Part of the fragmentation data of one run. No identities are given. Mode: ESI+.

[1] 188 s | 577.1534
577.154: 100
575.227: 9
574.219: 12
417.136: 3
416.107: 11
415.100: 62
413.178: 5
412.160: 3
400.229: 3
381.094: 3
357.035: 3
121.028: 7

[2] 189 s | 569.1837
569.184: 100
459.150: 4
407.130: 1
357.102: 1
315.108: 3
283.082: 3
267.118: 2
265.067: 3
259.076: 1
229.050: 1
217.052: 1
145.048: 1
127.036: 1
121.027: 12

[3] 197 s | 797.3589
465.173: 3
427.126: 5
413.174: 3
412.165: 20
411.162: 100
410.185: 8
409.182: 29
227.126: 6

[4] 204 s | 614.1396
600.136: 20
599.139: 100
581.126: 34
563.116: 19
527.114: 24
509.106: 36
497.106: 43
479.095: 29
449.107: 20
441.047: 15
431.094: 18
411.039: 17
337.072: 16
329.065: 17

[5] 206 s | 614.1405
600.142: 22
599.137: 100
582.130: 16
581.128: 33
527.119: 13
509.107: 15
479.091: 18
450.115: 17
449.109: 53
431.095: 18
413.093: 21
403.142: 22
329.064: 30
181.049: 21

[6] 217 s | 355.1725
355.173: 100
353.158: 10
290.059: 6
264.081: 6
261.111: 6
230.034: 6
205.049: 7
203.051: 30
201.034: 12
163.039: 6
162.073: 7
137.060: 7
133.064: 7
119.047: 8

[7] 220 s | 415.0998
415.097: 50
233.079: 6
205.086: 7
181.049: 20
173.060: 23
167.070: 100
153.053: 5
145.064: 11
141.092: 6
123.080: 7
123.044: 6
121.028: 33
97.064: 5
95.084: 6

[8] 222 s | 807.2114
497.199: 5
496.179: 4
495.184: 16
452.187: 4
417.155: 6
416.103: 14
415.222: 5
415.099: 100
207.138: 45
164.083: 5
161.132: 7
123.080: 4
113.059: 6

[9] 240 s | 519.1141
519.115: 14
439.098: 10
379.082: 16
349.068: 12
343.077: 11
323.083: 12
314.074: 21
313.070: 100
295.057: 16
284.062: 10
283.061: 55
219.101: 56
163.038: 11
153.128: 12

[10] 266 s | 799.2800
799.279: 100
695.158: 3
451.090: 3
441.151: 3
440.147: 6
435.124: 5
387.181: 3
381.124: 4
370.082: 3
290.074: 3
289.072: 21
185.038: 3
163.039: 4
137.061: 4

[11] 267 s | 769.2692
769.268: 100
767.253: 15
436.130: 4
435.123: 21
411.145: 3
381.112: 4
296.064: 4
295.058: 7
209.078: 4
203.052: 6
201.036: 4
177.052: 6
163.038: 6
123.038: 3

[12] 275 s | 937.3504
757.273: 16
418.157: 13
417.155: 48
385.128: 11
235.097: 20
205.085: 16
191.070: 27
181.048: 19
167.070: 29
164.078: 13
163.075: 100
151.077: 10
137.060: 15
131.049: 18

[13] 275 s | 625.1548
623.031: 23
622.029: 100
558.015: 4
540.006: 12
477.989: 5
475.995: 3
455.987: 2
393.970: 3
287.055: 6

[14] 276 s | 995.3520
995.353: 100
637.218: 2
418.151: 2
372.160: 2
199.075: 2
185.050: 2
175.037: 5
167.071: 2
163.078: 2
163.038: 3

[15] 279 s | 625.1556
623.032: 24
622.029: 100
558.016: 4
541.008: 2
540.006: 12
477.989: 5
475.994: 3
455.986: 2
393.970: 3
177.054: 3

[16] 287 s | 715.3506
715.351: 100
713.351: 3
697.339: 4
487.222: 7
469.202: 9
385.181: 3
365.158: 3
237.109: 3
209.074: 3
197.079: 3
177.054: 4
165.086: 2
163.038: 5
137.060: 3

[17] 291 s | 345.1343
197.079: 8
196.067: 8
195.065: 100
177.003: 5
167.067: 12
152.047: 13
149.062: 5
139.074: 6
139.004: 4
137.098: 5
122.034: 4
121.061: 5
109.101: 6
109.064: 6

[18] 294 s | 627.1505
625.032: 10
624.034: 72
623.035: 6
622.019: 3
542.012: 12
477.994: 3
323.142: 4
286.076: 4
285.076: 26
267.066: 3
164.043: 10
163.038: 100
145.029: 4
135.043: 5

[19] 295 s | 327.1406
316.058: 22
301.034: 100
298.046: 53
273.038: 7
270.051: 8
226.061: 17
214.061: 9
213.042: 5
198.066: 6
197.075: 5
182.990: 15
137.060: 5
121.061: 7
119.047: 5

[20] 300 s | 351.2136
351.213: 100
223.094: 5
199.050: 11
197.136: 6
197.041: 8
171.016: 6
170.015: 6
165.088: 7
163.073: 6
158.995: 6
145.099: 8
139.005: 9
123.080: 6
95.086: 6

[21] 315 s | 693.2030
533.106: 5
515.095: 15
494.119: 5
493.114: 22
487.099: 10
353.063: 5
313.072: 5
295.061: 9
286.078: 16
285.076: 100
221.042: 14
211.131: 5
164.042: 6
163.038: 48

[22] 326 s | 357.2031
357.202: 12
229.035: 7
211.023: 58
197.042: 6
191.070: 8
186.017: 3
183.028: 100
169.013: 11
168.004: 6
139.076: 5
127.038: 22
123.079: 4
123.041: 3
99.044: 8

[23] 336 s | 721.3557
401.228: 12
387.202: 6
385.185: 9
385.128: 16
360.221: 23
359.219: 100
357.201: 18
341.156: 6
332.187: 10
331.188: 29
255.121: 6
197.076: 10
137.059: 8
123.041: 8

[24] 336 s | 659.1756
480.142: 24
479.135: 100
415.204: 19
347.107: 19
345.097: 70
327.086: 53
323.142: 35
317.102: 24
315.048: 51
199.023: 58
181.011: 48
165.091: 48
163.038: 61
123.040: 22

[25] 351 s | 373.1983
373.197: 8
360.085: 18
346.063: 12
345.173: 6
345.060: 100
342.071: 14
330.036: 8
327.050: 23
317.068: 7
211.024: 32
197.007: 11
183.061: 5
183.028: 32
127.038: 9

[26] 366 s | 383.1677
381.221: 6
344.226: 20
343.225: 100
237.110: 10
211.099: 5
165.051: 7
137.056: 5
135.115: 6
123.117: 6
123.081: 7
123.043: 11
121.100: 11
121.060: 7
109.099: 5

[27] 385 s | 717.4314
402.233: 25
401.231: 100
342.163: 7
341.208: 11
341.156: 29
339.140: 21
337.161: 16
336.221: 7
335.213: 7
302.225: 10
209.078: 12
197.078: 13
137.057: 7
123.040: 8

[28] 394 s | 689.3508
689.351: 100
466.214: 6
465.212: 21
385.183: 4
365.154: 3
357.150: 4
353.158: 3
237.109: 3
223.093: 4
209.079: 6
197.077: 9
137.058: 7
123.041: 10
97.063: 3

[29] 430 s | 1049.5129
851.458: 4
725.431: 5
708.417: 6
707.413: 8
497.288: 7
355.155: 4
336.261: 4
335.257: 19
327.157: 6
309.150: 5
281.156: 4
164.042: 11
163.038: 100
145.027: 6

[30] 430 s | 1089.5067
1089.503: 100
1087.499: 5
928.499: 5
909.460: 10
882.498: 5
881.467: 8
865.468: 10
622.026: 6
433.152: 4
311.158: 4
251.121: 5
209.076: 5
181.081: 5
163.040: 8

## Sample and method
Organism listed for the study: Homo sapiens
Instrument: maXis
Sample: extract: ethanol; material: oregano; method: C18 RP-UHPLC, positive polarity, Bruker maXis Impact
Data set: CIAO C18-LC-MS/MS Positive Polarity
Accession: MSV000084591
